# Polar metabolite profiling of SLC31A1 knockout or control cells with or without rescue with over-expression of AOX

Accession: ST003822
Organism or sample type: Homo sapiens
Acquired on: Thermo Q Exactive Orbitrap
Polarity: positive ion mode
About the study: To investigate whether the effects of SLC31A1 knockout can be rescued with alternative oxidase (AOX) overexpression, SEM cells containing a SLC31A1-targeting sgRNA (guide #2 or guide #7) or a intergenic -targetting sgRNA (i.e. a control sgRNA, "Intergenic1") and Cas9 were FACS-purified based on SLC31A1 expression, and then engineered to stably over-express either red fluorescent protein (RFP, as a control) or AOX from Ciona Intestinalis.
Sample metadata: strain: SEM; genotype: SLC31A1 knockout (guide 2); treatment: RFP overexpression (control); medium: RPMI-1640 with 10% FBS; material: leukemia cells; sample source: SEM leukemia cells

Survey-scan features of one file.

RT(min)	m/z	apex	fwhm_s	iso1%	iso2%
14.03	185.118	5.8e4	12	-	-
14.03	218.186	5.7e4	48	-	-
14.03	248.124	2.8e4	76	-	-
14.03	185.184	2.7e4	249	-	-
14.03	168.066	2.5e4	251	-	-
14.06	88.076	3.2e5	8	-	-
14.06	175.113	2.7e5	22	-	-
14.06	313.143	6.7e4	461	27	-
14.06	445.977	3.6e4	79	-	-
14.06	175.136	3.4e4	15	-	-
14.06	279.093	3.0e4	159	-	-
14.06	484.093	2.7e4	20	-	-
14.06	371.211	2.5e4	14	-	-
14.08	130.098	3.9e5	25	6	-
14.08	175.111	3.5e5	25	-	-
14.08	116.071	1.5e5	31	-	-
14.08	175.057	1.1e5	14	-	-
14.08	175.106	6.5e4	23	-	-
14.08	249.108	6.2e4	8	-	-
14.08	231.097	3.7e4	22	-	-
14.08	237.081	3.5e4	25	-	-
14.08	185.060	3.0e4	22	-	-
14.08	628.131	2.8e4	127	-	-
14.08	115.050	2.6e4	207	-	-
14.08	536.166	2.6e4	113	-	-
14.08	617.943	2.6e4	11	-	-
14.08	114.111	2.4e4	244	-	-
14.11	70.065	2.3e5	20	-	-
14.11	207.109	1.2e5	23	-	-
14.11	138.105	1.0e5	11	-	-
14.11	185.119	9.7e4	25	-	-
14.11	714.638	5.0e4	36	-	-
14.11	179.090	4.6e4	28	-	-
14.11	185.134	4.5e4	34	-	-
14.11	229.091	4.5e4	20	-	-
14.11	993.500	4.1e4	20	-	-
14.11	73.064	3.4e4	177	-	-
14.11	74.023	3.4e4	23	-	-
14.11	185.138	3.3e4	26	-	-
14.13	175.127	3.1e5	25	-	-
